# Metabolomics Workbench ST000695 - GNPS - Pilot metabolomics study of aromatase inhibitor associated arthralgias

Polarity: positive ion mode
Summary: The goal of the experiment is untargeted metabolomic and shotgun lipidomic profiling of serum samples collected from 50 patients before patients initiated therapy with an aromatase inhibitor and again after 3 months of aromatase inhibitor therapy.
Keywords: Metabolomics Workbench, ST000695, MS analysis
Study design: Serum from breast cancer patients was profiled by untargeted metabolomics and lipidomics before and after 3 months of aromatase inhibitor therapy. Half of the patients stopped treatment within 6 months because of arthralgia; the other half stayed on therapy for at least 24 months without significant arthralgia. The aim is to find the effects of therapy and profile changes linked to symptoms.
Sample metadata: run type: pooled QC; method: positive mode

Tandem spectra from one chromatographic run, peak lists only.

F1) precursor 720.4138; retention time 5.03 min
83.0875/1
100.1132/11
184.0744/4
185.0783/1
465.3445/1
466.3479/1
621.3091/5
702.5610/1
720.4132/100

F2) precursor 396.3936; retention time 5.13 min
55.0564/3
59.0633/100
71.0879/4
101.0611/18
149.0237/73
217.1483/4
249.0741/8
261.1479/9
361.2065/6
379.1896/3
379.2117/37
379.3115/6
379.3519/3
396.3942/29

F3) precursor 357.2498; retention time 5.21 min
86.0976/12
118.9208/8
133.0630/19
162.9425/20
162.9595/5
195.0402/10
236.2354/6
255.0097/9
323.3191/23
340.2109/13
340.3527/42
340.3717/10
348.2455/40
357.2507/100

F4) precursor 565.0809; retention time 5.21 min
116.9697/5
195.0366/43
268.9391/3
310.9978/6
329.0091/16
353.0413/6
371.0527/100

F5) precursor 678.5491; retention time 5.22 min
125.0005/1
184.0724/23
185.0752/11
186.0786/11
187.0829/1
660.5450/2
661.4459/1
678.5501/100

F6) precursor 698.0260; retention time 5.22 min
86.0956/2
146.9828/2
360.3258/5
454.7784/2
474.4653/3
514.4589/70
515.4677/18
638.4479/100
639.4480/25
695.2933/2
698.0249/9

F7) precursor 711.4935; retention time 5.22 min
59.0637/6
253.0920/1
454.9726/1
459.4192/1
711.4937/100

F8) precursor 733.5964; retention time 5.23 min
184.0732/36
657.5255/2
675.5424/100
733.5950/18

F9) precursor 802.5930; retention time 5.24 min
184.0728/22
608.4609/3
784.5814/100
802.5862/77

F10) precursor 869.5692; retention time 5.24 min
184.0725/21
675.5405/100
869.5673/20

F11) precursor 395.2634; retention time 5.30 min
195.0377/22
195.1191/22
201.0431/53
219.0602/26
249.1848/31
274.9333/93
324.2140/51
334.9672/41
342.2469/39
360.2532/26
377.3798/30
378.2457/100
378.3332/29
395.2625/39

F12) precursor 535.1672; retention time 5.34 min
116.9699/87
124.0848/26
147.0629/19
195.0337/91
223.0662/54
223.0773/23
259.0684/25
281.0603/26
315.0009/54
346.8308/43
390.9824/45
414.9398/66
429.1003/63
475.3122/100

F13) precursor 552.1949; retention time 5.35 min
207.0322/41
223.0638/100
225.0442/14
266.9990/15
281.0509/65
297.0856/9
313.1151/14
341.0174/29
355.0677/54
371.1015/36
429.0856/47
445.1190/63
535.1689/15
552.1957/39

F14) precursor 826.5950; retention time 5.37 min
184.0732/19
808.5829/100
826.5905/65

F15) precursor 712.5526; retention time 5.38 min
184.0736/46
500.4760/4
540.4780/25
541.4805/3
664.4673/45
665.4739/3
701.5571/100
702.5618/6

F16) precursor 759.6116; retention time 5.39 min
184.0736/22
701.5583/100

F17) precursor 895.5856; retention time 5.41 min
184.0731/17
701.5580/100
895.5861/20

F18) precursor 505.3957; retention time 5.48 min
59.0629/58
427.3554/5
445.3543/4
487.3904/2
505.4006/100

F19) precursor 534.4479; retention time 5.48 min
88.0779/5
106.0865/24
116.9670/7
165.0905/23
195.0377/48
223.1363/3
226.9515/3
419.2368/2
439.1217/4
493.1883/2
493.2137/49
517.3562/2
517.4236/2
534.4473/100

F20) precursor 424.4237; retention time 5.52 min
59.0628/53
89.0602/9
133.0852/10
162.9472/8
230.2462/8
239.1478/35
250.2520/9
355.2537/29
364.2022/6
364.2572/100
364.7570/21
407.3326/30
418.2088/7
424.4290/28

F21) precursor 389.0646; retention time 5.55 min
116.9683/25
134.9792/4
195.0362/100
371.0559/19
389.0658/6

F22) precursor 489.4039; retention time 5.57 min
57.0734/2
59.0628/15
195.0382/10
237.0840/9
295.1674/2
328.2600/8
400.9838/3
431.3516/3
472.3245/2
489.4043/100

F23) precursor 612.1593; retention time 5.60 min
207.0319/9
223.0639/27
266.9994/11
281.0508/56
297.0800/38
299.0595/9
355.0678/65
371.1015/20
373.0818/10
400.9858/5
474.9952/5
505.0820/8
595.1376/33
612.1639/100

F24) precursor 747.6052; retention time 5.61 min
184.0726/39
689.5518/100
729.5866/4
747.5968/47

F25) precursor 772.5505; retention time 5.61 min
184.0723/12
496.3428/1
529.4788/1
652.4790/1
653.4660/2
711.5377/1
712.5383/13
772.5411/100

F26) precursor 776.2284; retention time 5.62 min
184.0733/11
223.0647/5
281.0500/15
297.0798/9
341.0187/14
355.0703/44
371.1021/37
429.0856/16
445.1227/19
503.1057/13
593.4508/17
717.4435/24
741.1897/13
776.2274/100

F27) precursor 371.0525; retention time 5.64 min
57.0763/3
59.0646/19
116.9686/41
118.9880/7
159.0161/6
195.0378/100
232.9878/5
268.2702/21
268.9497/10
294.9957/6
310.9756/15
311.0041/31
329.0114/45
354.2158/6

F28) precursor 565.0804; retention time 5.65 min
116.9688/3
195.0373/23
268.9499/4
310.9960/8
329.0107/13
353.0378/5
371.0543/100
565.0840/13

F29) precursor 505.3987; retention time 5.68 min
59.0641/40
195.0323/3
311.2267/5
444.9581/3
444.9782/5
445.0004/5
445.3719/7
505.3997/100

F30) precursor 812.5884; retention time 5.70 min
184.0739/13
219.1744/3
754.5336/100
794.6060/5
812.5963/38
